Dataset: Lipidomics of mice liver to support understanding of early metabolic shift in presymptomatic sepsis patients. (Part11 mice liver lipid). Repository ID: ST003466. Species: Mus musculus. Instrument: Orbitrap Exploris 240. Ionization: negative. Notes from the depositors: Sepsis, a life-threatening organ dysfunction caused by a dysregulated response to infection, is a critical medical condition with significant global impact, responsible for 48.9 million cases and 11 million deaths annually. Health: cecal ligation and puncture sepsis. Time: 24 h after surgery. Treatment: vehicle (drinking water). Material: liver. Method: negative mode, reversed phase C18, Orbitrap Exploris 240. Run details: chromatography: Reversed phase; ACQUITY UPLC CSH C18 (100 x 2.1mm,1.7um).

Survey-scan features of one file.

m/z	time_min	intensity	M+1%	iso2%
597.100	10.58	8.3e4	-	-
752.462	10.59	1.2e5	-	-
306.937	10.59	1.1e5	-	-
1139.231	10.59	1.1e5	-	-
543.223	10.59	9.4e4	-	-
860.541	10.60	2.1e5	56	-
313.054	10.61	8.0e4	-	-
922.513	10.62	1.2e5	64	-
652.513	10.62	1.0e5	-	-
990.501	10.64	7.6e4	-	-
601.516	10.67	1.1e5	50	-
967.194	10.67	9.5e4	61	-
895.154	10.67	8.8e4	48	40
575.500	10.67	8.3e4	-	-
893.155	10.68	1.0e5	-	-
584.526	10.70	3.6e5	48	15
200.859	10.70	8.3e4	-	-
352.854	10.71	1.2e5	-	-
802.560	10.71	1.0e5	-	-
207.837	10.74	3.1e5	-	-
205.840	10.74	3.1e5	-	-
209.834	10.74	1.1e5	-	-
221.889	10.74	7.8e4	-	-
574.497	10.75	1.9e5	-	-
804.554	10.80	8.9e4	54	-
434.872	10.81	1.4e5	-	-
308.907	10.83	1.1e5	-	-
800.350	10.85	7.8e4	-	-
651.476	10.87	2.1e5	51	44
704.515	10.88	4.4e5	-	-
695.483	10.88	2.2e5	49	39
828.459	10.88	1.1e5	38	-
805.535	10.88	9.2e4	-	-
820.484	10.88	8.0e4	-	-
297.153	10.89	1.2e5	-	-
1347.974	10.89	1.2e5	89	50
895.497	10.89	9.2e4	-	-
715.424	10.89	8.2e4	-	-
774.503	10.90	4.0e5	31	-
722.502	10.90	2.2e5	51	-
743.139	10.90	1.9e5	66	54
491.359	10.90	1.9e5	35	-
796.398	10.90	1.7e5	51	41
822.485	10.90	1.3e5	37	-
229.874	10.90	1.2e5	-	-
1077.463	10.90	7.9e4	-	-
271.921	10.90	7.4e4	-	-
889.482	10.90	7.4e4	-	-
780.336	10.91	3.9e5	40	-
772.502	10.91	2.4e5	-	-
827.456	10.91	2.1e5	-	-
856.524	10.91	1.6e5	70	37
421.226	10.91	1.5e5	-	-
972.499	10.91	8.3e4	50	-
1040.488	10.91	7.4e4	-	-
946.501	10.92	1.8e5	59	15
1486.086	10.92	1.6e5	91	45
203.087	10.92	1.4e5	-	-
801.345	10.92	1.3e5	47	-
876.520	10.92	1.1e5	42	-
1132.135	10.92	1.0e5	-	-
512.166	10.92	9.9e4	-	-
957.467	10.92	9.1e4	68	-
1024.445	10.92	9.1e4	83	-
890.473	10.92	8.7e4	47	-
1131.133	10.92	7.7e4	-	-
821.481	10.93	2.9e5	-	-
1002.454	10.93	2.5e5	54	-
749.479	10.93	2.4e5	48	27
1070.442	10.93	2.2e5	50	25
862.487	10.93	2.0e5	49	-
880.606	10.93	1.9e5	62	26
827.511	10.93	1.8e5	43	-
826.500	10.93	1.7e5	-	-
799.347	10.93	1.6e5	-	-
868.485	10.93	1.5e5	-	-
1138.430	10.93	1.4e5	53	-
791.526	10.93	1.0e5	-	-
887.466	10.93	8.8e4	-	-
986.477	10.93	8.3e4	63	-
884.468	10.93	7.7e4	83	-
1054.464	10.93	7.6e4	-	-
1008.471	10.94	3.4e5	49	16
346.018	10.94	3.4e5	19	-
840.507	10.94	2.8e5	50	-
818.591	10.94	1.8e5	53	-
904.512	10.94	1.8e5	47	-
930.456	10.94	1.5e5	52	-
1076.460	10.94	1.4e5	-	-
894.487	10.94	1.4e5	-	-
953.123	10.94	1.1e5	80	92
924.507	10.94	1.0e5	80	-
998.446	10.94	1.0e5	56	-
793.486	10.94	7.7e4	-	-
800.497	10.95	2.9e5	48	48
1025.162	10.95	2.2e5	92	92
880.521	10.95	9.5e4	-	-
888.469	10.95	8.4e4	-	-
924.594	10.95	8.1e4	61	-
1144.449	10.95	7.8e4	-	-
1028.161	10.97	1.6e5	-	-
1071.167	10.97	1.2e5	-	-
956.458	10.97	8.3e4	-	-
1072.168	10.98	1.3e5	79	63
946.439	10.98	9.5e4	-	-
924.458	10.98	8.5e4	40	-
742.608	10.98	7.6e4	-	-
465.247	10.99	9.1e4	-	-
221.842	11.00	3.4e5	-	-
502.138	11.00	1.4e5	-	-
504.135	11.00	1.1e5	-	-
750.544	11.01	3.5e5	50	17
607.328	11.01	1.5e5	44	-
254.957	11.01	1.1e5	-	-
274.960	11.02	8.4e4	-	-
769.558	11.03	1.6e5	31	-
204.974	11.04	1.5e5	-	-
790.596	11.15	8.3e4	-	-
205.840	11.19	2.8e5	-	-
207.837	11.19	2.7e5	-	-
249.978	11.19	2.3e5	9	-
239.949	11.19	1.8e5	-	-
229.920	11.19	1.6e5	-	-
225.897	11.19	1.5e5	-	-
352.853	11.19	1.3e5	-	-
231.918	11.19	1.1e5	-	-
263.889	11.19	9.9e4	-	-
200.859	11.21	8.7e4	-	-
804.554	11.22	2.8e5	51	16
868.606	11.23	1.3e5	56	17
844.607	11.23	1.1e5	-	-
986.049	11.39	7.4e4	-	-
977.152	11.41	1.8e5	77	72
743.139	11.42	1.3e5	68	56
988.046	11.43	8.2e4	-	-
200.859	11.52	8.1e4	-	-
776.340	11.53	8.6e4	-	-
778.338	11.53	8.2e4	-	-
803.341	11.54	9.3e4	-	-
801.473	11.56	1.3e5	52	-
797.499	11.56	8.1e4	43	-
729.512	11.57	1.3e5	39	-
810.369	11.57	8.3e4	54	-
800.341	11.59	2.0e5	54	107
781.558	11.59	1.4e5	31	-
780.554	11.63	2.7e5	-	-
249.978	11.70	4.0e5	6	-
215.868	11.70	3.8e5	-	-
235.926	11.70	3.6e5	-	-
239.949	11.70	2.8e5	-	-
225.897	11.70	2.6e5	-	-
217.866	11.70	2.3e5	-	-
231.918	11.70	1.3e5	-	-
352.854	11.70	1.2e5	-	-
209.834	11.70	1.1e5	-	-
241.946	11.70	9.7e4	-	-
227.894	11.70	7.8e4	-	-
844.607	11.72	4.0e5	52	-
792.554	11.74	3.2e5	55	16
769.558	11.76	2.0e5	33	-
1026.162	11.76	9.3e4	-	-
829.357	11.77	1.5e5	-	-
200.859	11.78	2.2e5	-	-
768.554	11.80	4.2e5	-	-
1025.162	11.80	1.1e5	-	-
823.515	11.81	9.9e4	-	-
1027.161	11.81	9.4e4	65	-
826.356	11.83	3.4e5	52	104
827.488	11.83	1.8e5	-	-
836.385	11.83	1.6e5	47	79
830.352	11.83	1.3e5	47	-
701.492	11.84	1.2e5	42	33
755.528	11.85	1.4e5	51	-
849.363	11.85	7.4e4	62	77
828.492	11.86	9.1e4	31	-
882.622	11.92	9.1e4	59	22
239.949	11.93	2.0e5	-	-
228.846	11.93	8.2e4	-	-
818.531	11.95	8.0e4	51	-
200.859	12.03	9.6e4	-	-
780.554	12.06	4.8e5	-	-
1127.169	12.06	9.1e4	-	-
776.560	12.07	8.1e4	57	-
829.643	12.08	2.9e5	56	-
1012.201	12.08	1.5e5	86	-
781.558	12.09	2.6e5	30	-
1011.200	12.09	1.3e5	-	-
1128.170	12.11	7.6e4	83	63
1014.200	12.13	7.4e4	-	-
806.592	12.19	1.4e5	52	-
1025.162	12.21	1.2e5	84	83
200.859	12.27	1.7e5	-	-
200.859	12.38	2.2e5	-	-
242.898	12.38	7.4e4	-	-
660.709	12.42	4.1e5	-	-
469.781	12.42	3.4e5	-	-
231.932	12.42	2.1e5	-	-
352.853	12.42	1.8e5	-	-
225.897	12.42	1.7e5	-	-
261.892	12.42	1.7e5	-	-
239.949	12.42	1.6e5	-	-
361.889	12.42	1.6e5	-	-
303.939	12.42	1.1e5	-	-
255.822	12.43	1.5e5	-	-
257.819	12.43	1.5e5	-	-
341.049	12.44	4.1e5	-	-
500.784	12.44	2.4e5	-	-
726.325	12.44	1.5e5	31	83
367.906	12.44	8.6e4	-	-
429.877	12.44	8.5e4	-	-
766.538	12.44	7.7e4	-	-
1036.095	12.50	1.2e5	-	-
249.978	12.51	4.4e5	6	-
235.926	12.51	3.9e5	-	-
215.868	12.51	3.8e5	-	-
1046.125	12.51	3.6e5	74	63
855.659	12.51	3.3e5	-	-
239.949	12.51	3.1e5	-	-
217.865	12.51	2.7e5	-	-
225.897	12.51	2.6e5	-	-
352.853	12.51	1.9e5	-	-
241.946	12.51	1.2e5	-	-
420.841	12.51	9.0e4	41	-
227.894	12.51	8.7e4	-	-
205.988	12.51	8.0e4	-	-
313.968	12.51	7.9e4	-	-
1044.126	12.54	2.9e5	82	-
1054.156	12.54	2.1e5	78	86
200.859	12.54	1.7e5	-	-
1037.096	12.54	1.1e5	88	58
1034.098	12.54	9.4e4	70	-
1007.235	12.55	9.3e4	71	86
900.594	12.56	2.9e5	-	-
856.662	12.56	2.0e5	40	-
1030.551	12.56	9.5e4	65	-
822.578	12.58	9.9e4	-	-
756.554	12.59	1.6e5	58	-
901.597	12.60	1.6e5	31	-
962.564	12.60	1.3e5	61	-
968.580	12.61	1.1e5	52	-
805.356	12.71	7.7e4	-	-
1081.174	12.73	3.1e5	83	-
1013.199	12.73	2.7e5	-	-
1079.188	12.73	2.4e5	95	-
1003.170	12.73	2.2e5	68	49
1002.172	12.73	1.8e5	-	-
1001.171	12.73	1.7e5	-	-
1030.190	12.73	1.0e5	-	-
803.490	12.73	1.0e5	-	-
1029.193	12.73	9.9e4	-	-
1015.199	12.73	9.3e4	-	-
731.528	12.73	8.0e4	-	-
802.356	12.76	1.8e5	40	91
1102.087	12.76	1.2e5	-	-
1092.058	12.76	8.6e4	74	73
1011.200	12.77	2.9e5	94	-
1014.200	12.77	1.6e5	-	-
1031.190	12.77	8.1e4	-	-
969.193	12.77	7.6e4	-	-
766.539	12.79	4.7e5	-	-
231.932	12.79	4.1e5	-	-
225.897	12.79	3.8e5	-	-
830.591	12.79	3.3e5	-	-
205.988	12.79	2.1e5	-	-
200.859	12.79	1.6e5	-	-
390.871	12.79	1.4e5	-	-
768.550	12.79	1.3e5	-	-
361.889	12.79	1.2e5	-	-
227.894	12.79	1.2e5	-	-
1100.089	12.79	1.0e5	109	-
274.960	12.79	1.0e5	-	-
239.903	12.79	1.0e5	-	-
762.369	12.79	9.8e4	-	-
514.833	12.79	9.6e4	-	-
812.385	12.79	9.3e4	63	82
208.977	12.79	9.2e4	-	-
203.074	12.79	8.9e4	-	-
225.799	12.79	7.9e4	-	-
1103.087	12.79	7.9e4	108	-
367.906	12.79	7.7e4	-	-
299.919	12.79	7.7e4	-	-
381.859	12.79	7.6e4	-	-
806.353	12.79	7.4e4	-	-
271.921	12.79	7.4e4	-	-
794.570	12.82	2.9e5	52	18
352.853	12.91	7.9e4	-	-
610.541	12.94	4.6e5	43	13
600.513	12.94	2.0e5	45	35
627.532	12.94	1.2e5	45	-
200.859	12.94	7.5e4	-	-
1101.090	13.00	1.1e5	105	-
1082.168	13.03	2.3e5	102	60
1024.178	13.03	8.5e4	-	-
239.949	13.04	4.4e5	-	-
215.868	13.04	4.0e5	-	-
225.897	13.04	3.8e5	-	-
1003.170	13.04	3.3e5	66	48
217.865	13.04	2.9e5	-	-
229.920	13.04	2.6e5	-	-
231.918	13.04	1.5e5	-	-
1112.118	13.04	1.1e5	-	-
227.894	13.04	8.3e4	-	-
1079.188	13.05	3.7e5	103	102
1028.192	13.05	2.6e5	96	101
565.281	13.05	8.6e4	-	-
1001.171	13.07	2.7e5	89	-
607.328	13.07	1.8e5	54	-
1063.138	13.07	1.1e5	-	-
1142.149	13.07	1.0e5	-	-
805.104	13.08	1.0e5	38	-
896.153	13.08	7.7e4	-	-
698.502	13.09	1.8e5	46	-
384.875	13.09	7.4e4	-	-
762.369	13.10	4.0e5	45	71
797.481	13.10	2.3e5	-	-
671.484	13.10	2.2e5	53	48
1185.734	13.10	1.4e5	62	-
775.346	13.10	1.3e5	-	-
492.109	13.10	1.2e5	31	-
725.479	13.10	1.2e5	59	-
777.345	13.10	8.7e4	55	-
772.398	13.10	8.6e4	-	-
821.460	13.10	7.4e4	-	-
680.515	13.11	4.0e5	-	-
325.184	13.11	3.9e5	-	-
311.169	13.11	3.2e5	22	-
748.502	13.11	1.7e5	-	-
1299.975	13.11	1.3e5	87	41
636.557	13.11	1.2e5	53	-
248.850	13.11	1.1e5	-	-
291.200	13.11	8.1e4	-	-
449.312	13.11	7.7e4	-	-
465.247	13.11	7.4e4	-	-
1116.211	13.12	3.0e5	95	66
627.476	13.12	1.7e5	-	-
570.847	13.12	1.7e5	-	-
803.456	13.12	1.6e5	47	-
277.184	13.12	8.5e4	-	-
430.859	13.12	8.5e4	-	-
246.852	13.12	7.7e4	-	-
1230.204	13.12	7.4e4	-	-
1236.147	13.13	1.0e5	108	-
798.484	13.13	9.5e4	-	-
265.148	13.13	8.8e4	-	-
1235.145	13.13	8.0e4	-	-
316.887	13.13	7.6e4	-	-
492.898	13.13	7.4e4	-	-
593.122	13.14	4.7e5	54	46
1178.186	13.14	1.9e5	-	-
794.570	13.16	1.9e5	-	-
805.644	13.16	1.4e5	-	-
1178.124	13.17	4.4e5	-	-
1220.218	13.17	4.0e5	80	-
1140.155	13.17	3.3e5	-	-
227.495	13.17	2.9e5	-	-
644.850	13.17	2.4e5	-	-
831.660	13.17	2.3e5	-	-
874.512	13.17	1.4e5	-	-
440.889	13.18	4.5e5	-	-
1125.268	13.18	4.3e5	96	100
508.876	13.18	3.4e5	-	-
1219.217	13.18	3.3e5	-	-
1213.252	13.18	2.1e5	-	-
394.892	13.18	2.0e5	-	-
294.885	13.18	2.0e5	-	-
321.904	13.18	2.0e5	-	-
1238.142	13.18	1.8e5	-	-
254.917	13.18	1.3e5	-	-
293.179	13.18	1.3e5	-	-
1198.185	13.20	4.1e5	-	-
377.273	13.20	2.9e5	-	-
339.200	13.20	2.8e5	-	-
298.047	13.20	2.4e5	-	-
1113.250	13.20	2.2e5	77	-
1112.248	13.20	1.8e5	-	-
858.622	13.21	4.6e5	54	-
812.541	13.21	3.7e5	60	-
372.901	13.21	3.2e5	-	-
790.596	13.21	2.7e5	-	-
502.859	13.21	1.8e5	-	-
770.570	13.22	3.5e5	47	-
288.936	13.22	3.2e5	-	-
421.226	13.22	2.8e5	-	-
297.153	13.22	2.0e5	-	-
680.511	13.22	1.9e5	-	-
248.900	13.22	1.9e5	-	-
706.531	13.23	4.4e5	-	-
576.863	13.23	2.5e5	-	-
249.978	13.23	2.1e5	-	-
1353.013	13.23	2.1e5	-	-
1207.716	13.23	1.5e5	95	-
1185.734	13.24	4.5e5	88	-
662.573	13.24	4.4e5	44	-
652.544	13.24	2.2e5	-	-
788.385	13.24	1.7e5	78	78
679.562	13.24	1.5e5	-	-
424.911	13.24	1.1e5	-	-
265.148	13.24	1.0e5	-	-
277.184	13.24	8.6e4	-	-
780.354	13.25	2.6e5	37	26
